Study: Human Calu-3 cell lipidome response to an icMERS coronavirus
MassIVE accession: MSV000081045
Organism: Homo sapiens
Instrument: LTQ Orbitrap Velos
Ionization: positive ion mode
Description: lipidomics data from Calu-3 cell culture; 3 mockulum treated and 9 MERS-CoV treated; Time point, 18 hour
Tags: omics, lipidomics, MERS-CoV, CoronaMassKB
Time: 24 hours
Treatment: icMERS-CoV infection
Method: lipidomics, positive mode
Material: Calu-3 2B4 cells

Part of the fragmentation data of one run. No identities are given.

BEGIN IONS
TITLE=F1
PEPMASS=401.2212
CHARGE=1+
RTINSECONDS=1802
300.3760 2
311.3026 3
341.2480 2
345.2181 100
346.1508 9
355.4161 6
365.4394 2
382.4611 3
384.3515 3
392.9866 4
END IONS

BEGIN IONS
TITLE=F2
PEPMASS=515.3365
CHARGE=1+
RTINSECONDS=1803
128.9532 3
143.8202 2
151.1988 2
232.2304 3
347.1401 4
370.3552 2
385.1911 4
403.2016 19
441.2533 35
459.2639 100
478.3723 2
485.0311 2
497.3095 3
508.8908 2
END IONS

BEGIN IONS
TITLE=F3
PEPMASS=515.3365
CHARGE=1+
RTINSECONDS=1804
430.1083 2
441.3226 20
455.3070 5
456.9683 2
459.2683 100
496.5680 4
497.4302 29
498.4141 4
END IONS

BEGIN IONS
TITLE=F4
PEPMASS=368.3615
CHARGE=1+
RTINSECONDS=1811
95.0632 3
111.0209 3
281.2506 4
287.0697 4
301.3686 4
309.2451 7
319.3229 15
326.0937 9
327.2088 5
332.4102 6
340.3784 100
341.3692 4
350.3150 62
351.2891 10
END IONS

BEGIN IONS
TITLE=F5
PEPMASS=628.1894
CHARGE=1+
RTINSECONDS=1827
222.9966 36
341.4118 12
355.0499 20
371.0824 100
445.0616 23
542.8613 7
568.4120 15
569.3967 13
570.1223 8
584.0457 5
593.1674 23
609.5291 9
610.4757 20
611.5470 19
END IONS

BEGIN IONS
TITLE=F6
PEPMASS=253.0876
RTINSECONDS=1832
59.0575 26
138.0727 7
151.0955 7
169.0332 9
175.0545 7
177.0098 6
192.9568 30
194.9836 57
196.0768 21
211.0493 48
217.1980 14
225.1483 9
235.1334 100
236.1337 31
END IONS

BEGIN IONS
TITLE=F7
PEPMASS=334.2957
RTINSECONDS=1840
142.1039 5
182.0414 4
184.1316 7
212.1855 5
226.2724 6
233.2164 5
236.1630 5
238.1939 9
250.2260 11
278.1778 9
299.2332 27
316.3735 26
317.2789 100
334.2991 43
END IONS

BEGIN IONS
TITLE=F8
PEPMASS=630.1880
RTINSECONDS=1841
222.9925 35
371.0962 24
373.1988 42
543.4945 13
545.0109 33
569.5728 15
570.5043 30
571.4296 18
572.1992 20
586.3198 19
595.3381 30
611.5949 47
612.6354 100
613.6010 31
END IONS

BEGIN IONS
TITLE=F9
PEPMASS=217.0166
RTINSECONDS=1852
110.8789 5
129.0958 4
133.1067 3
147.0829 8
154.9647 36
157.0235 100
158.0541 13
161.1258 4
173.0640 56
175.0820 14
175.9869 11
189.2116 4
198.1789 8
199.1046 70
END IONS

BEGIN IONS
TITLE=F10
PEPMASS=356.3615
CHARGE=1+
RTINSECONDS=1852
108.9514 7
128.9534 17
212.0217 7
266.9983 40
267.9989 75
268.9957 41
285.0076 36
286.0090 68
287.0055 35
295.2988 28
310.3101 9
310.3456 13
312.3263 7
338.3408 100
END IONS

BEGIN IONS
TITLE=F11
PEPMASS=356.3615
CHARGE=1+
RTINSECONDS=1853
267.1959 9
268.0261 27
268.9775 22
285.1075 6
287.0125 7
295.3229 19
296.2783 13
297.1883 6
310.3405 19
311.3150 6
325.1454 5
338.3100 100
339.2318 23
340.1118 8
END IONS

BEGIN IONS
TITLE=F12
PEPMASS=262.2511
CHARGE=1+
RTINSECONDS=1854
81.0821 8
95.0608 10
98.9797 8
121.0569 11
123.0512 11
137.0334 14
163.1084 18
165.0716 11
202.1143 14
218.0376 11
220.0948 13
221.0477 17
244.2662 27
245.2535 100
END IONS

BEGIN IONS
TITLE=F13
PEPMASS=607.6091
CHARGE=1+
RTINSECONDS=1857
298.2441 100
310.2835 22
413.3980 2
522.1844 3
523.1517 3
547.4252 4
548.3857 3
549.4557 7
551.4074 11
552.3339 3
563.0897 3
589.5186 14
590.5801 9
591.4873 12
END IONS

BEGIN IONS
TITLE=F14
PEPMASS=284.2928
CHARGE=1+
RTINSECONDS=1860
142.0820 3
143.0938 3
150.0843 3
185.2107 4
192.1512 4
198.1957 5
213.1945 5
227.1454 3
247.1932 6
248.1985 60
249.2274 33
266.2558 98
267.2116 66
284.2962 100
END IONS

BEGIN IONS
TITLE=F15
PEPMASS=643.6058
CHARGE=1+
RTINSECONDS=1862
393.2250 22
481.4272 22
545.5744 23
558.3855 26
559.2929 51
561.3290 29
581.5876 33
583.4352 50
585.3687 100
607.5301 28
613.5851 22
625.5938 76
626.5641 73
634.9943 78
END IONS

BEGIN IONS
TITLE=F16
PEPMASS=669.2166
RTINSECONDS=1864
310.3827 33
311.1524 36
568.8363 27
571.3707 60
572.3623 31
584.0405 100
609.1984 34
610.3403 29
611.4069 49
624.5072 29
625.3998 31
650.6676 30
651.5235 68
652.2724 66
END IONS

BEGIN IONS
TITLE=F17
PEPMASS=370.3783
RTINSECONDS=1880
116.9674 12
118.9831 3
159.0144 3
192.8967 3
195.0354 100
268.9489 6
298.2449 7
310.9955 7
316.2558 4
322.3458 3
324.3252 3
329.0060 8
340.3559 34
353.0425 5
END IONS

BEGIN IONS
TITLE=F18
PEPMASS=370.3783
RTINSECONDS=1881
194.9535 39
287.0911 5
295.0421 18
297.2253 13
298.1997 63
310.3871 5
311.0237 13
316.2007 11
322.3920 11
324.3950 10
328.9555 100
340.3564 100
352.2717 91
353.1059 31
END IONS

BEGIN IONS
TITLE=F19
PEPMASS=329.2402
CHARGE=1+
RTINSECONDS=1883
174.9303 3
183.0981 2
197.0574 5
251.0059 11
252.9760 20
255.0492 13
269.2054 4
273.1672 4
283.2682 3
298.2620 16
299.3146 3
311.1889 21
312.2102 4
329.2395 100
END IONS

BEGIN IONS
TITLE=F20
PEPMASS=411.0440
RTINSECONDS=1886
216.9601 100
329.2383 52
350.3286 2
351.2314 5
392.4253 9
393.2977 14
394.3759 3
END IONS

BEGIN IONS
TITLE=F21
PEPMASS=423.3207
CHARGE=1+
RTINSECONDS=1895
267.2192 7
333.3249 39
351.3315 64
361.4039 7
363.1806 34
365.2484 8
369.2565 19
377.3359 12
382.2204 38
387.3901 11
404.3041 7
405.3235 100
406.2654 21
423.3186 73
END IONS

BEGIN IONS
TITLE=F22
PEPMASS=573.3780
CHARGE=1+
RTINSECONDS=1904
379.1225 19
452.5259 11
479.3915 9
499.4589 9
510.6677 9
511.3275 12
513.3672 33
514.3080 15
515.3972 56
537.2934 11
554.5831 25
555.4426 100
556.4650 41
564.0676 14
END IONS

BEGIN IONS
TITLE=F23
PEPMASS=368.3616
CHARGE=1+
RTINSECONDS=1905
251.2334 2
297.1855 28
307.3499 3
308.3527 7
309.2849 10
310.3359 5
315.3123 6
327.2498 2
332.3392 5
333.3723 2
340.3810 15
350.3653 100
351.3326 34
END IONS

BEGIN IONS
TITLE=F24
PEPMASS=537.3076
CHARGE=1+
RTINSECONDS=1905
104.1066 13
105.1098 1
124.9996 1
166.0626 1
181.0256 4
184.0728 5
240.0991 6
537.3087 100
END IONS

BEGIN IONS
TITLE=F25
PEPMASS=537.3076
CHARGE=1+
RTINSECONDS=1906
181.0359 36
184.0369 14
240.0212 75
463.4080 13
477.4315 44
478.7313 27
479.3923 22
504.1587 31
518.4812 17
519.4946 100
520.3517 42
END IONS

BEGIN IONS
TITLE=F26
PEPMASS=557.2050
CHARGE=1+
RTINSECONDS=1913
183.1146 18
340.0197 11
357.4290 9
472.3996 3
497.4560 5
499.3969 3
515.1349 2
521.4875 3
522.4657 7
523.5092 4
538.4306 9
539.5973 45
540.2793 100
END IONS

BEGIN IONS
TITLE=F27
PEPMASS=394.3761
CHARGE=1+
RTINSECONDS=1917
139.0082 10
155.0710 7
291.3259 12
320.2852 9
333.3743 12
334.3581 20
335.2552 20
336.3757 18
337.2456 7
351.3539 7
353.2152 7
359.4098 13
376.4158 100
377.3849 77
END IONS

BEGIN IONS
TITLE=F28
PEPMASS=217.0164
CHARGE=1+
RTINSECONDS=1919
111.0037 5
115.0060 11
121.0919 7
129.1117 4
154.9659 50
157.1352 100
158.0501 5
161.0683 10
173.1377 47
175.1424 25
175.9576 11
189.1299 8
199.1185 66
200.0800 7
END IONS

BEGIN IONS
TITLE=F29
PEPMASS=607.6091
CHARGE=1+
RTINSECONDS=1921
293.2095 3
298.2597 45
310.2980 65
323.1892 100
324.1779 2
341.1409 4
413.3090 9
547.4123 4
548.3360 2
549.4730 6
551.3583 5
589.4163 7
590.4117 5
591.4109 5
END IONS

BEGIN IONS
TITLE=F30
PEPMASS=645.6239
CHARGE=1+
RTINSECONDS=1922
184.0096 26
505.2640 17
559.4972 13
563.2947 13
571.4950 12
583.4424 18
585.4404 40
586.4532 23
587.4600 29
602.4038 13
627.4753 100
628.4764 79
629.5223 15
636.5798 12
END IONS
